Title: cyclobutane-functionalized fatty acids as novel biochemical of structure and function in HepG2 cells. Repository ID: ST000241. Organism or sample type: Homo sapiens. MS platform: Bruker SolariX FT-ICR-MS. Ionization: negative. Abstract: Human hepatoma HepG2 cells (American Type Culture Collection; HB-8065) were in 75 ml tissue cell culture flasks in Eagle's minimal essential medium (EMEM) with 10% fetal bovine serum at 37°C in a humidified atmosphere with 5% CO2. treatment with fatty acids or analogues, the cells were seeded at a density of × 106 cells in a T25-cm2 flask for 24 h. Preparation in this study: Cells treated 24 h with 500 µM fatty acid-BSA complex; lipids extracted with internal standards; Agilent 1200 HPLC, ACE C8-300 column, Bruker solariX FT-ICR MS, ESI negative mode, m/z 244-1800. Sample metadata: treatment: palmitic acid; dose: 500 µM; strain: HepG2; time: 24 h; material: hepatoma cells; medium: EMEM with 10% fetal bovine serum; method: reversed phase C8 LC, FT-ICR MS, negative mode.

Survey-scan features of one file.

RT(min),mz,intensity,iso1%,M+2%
41.21,764.506,1.1e5,-,-
41.27,742.522,1.1e5,-,-
41.29,714.493,1.1e5,-,-
41.30,857.653,1.0e5,-,-
41.35,845.514,9.9e4,-,-
41.38,649.583,8.1e4,-,-
41.43,776.508,1.0e5,-,-
41.43,858.657,8.7e4,-,-
41.48,804.548,1.0e5,-,-
41.49,739.497,7.9e4,-,-
41.52,750.513,1.1e5,-,-
41.52,1400.897,9.3e4,-,-
41.54,764.506,1.1e5,-,-
41.54,806.573,9.1e4,-,-
41.84,740.509,9.2e4,-,-
41.88,714.493,8.9e4,-,-
41.93,776.508,1.1e5,-,-
41.93,870.525,9.3e4,-,-
41.93,750.513,9.1e4,-,-
41.97,981.103,1.0e5,-,-
41.99,747.549,8.4e4,-,-
41.99,858.658,8.2e4,-,-
42.00,767.525,1.1e5,-,-
42.00,258.858,7.7e4,-,-
42.06,671.069,8.1e4,-,-
42.20,764.507,1.3e5,-,-
42.23,776.508,9.5e4,-,-
42.27,827.084,1.3e5,-,-
42.34,1424.908,1.3e5,-,-
42.34,714.493,1.1e5,-,-
42.37,854.570,8.4e4,-,-
42.37,750.513,8.2e4,-,-
42.39,671.068,9.0e4,-,-
42.45,870.524,9.8e4,-,-
42.52,1399.895,1.1e5,-,-
42.52,739.495,9.3e4,-,-
42.58,793.516,1.1e5,-,-
42.63,845.514,8.6e4,-,-
42.64,870.525,1.1e5,-,-
42.73,827.086,9.9e4,-,-
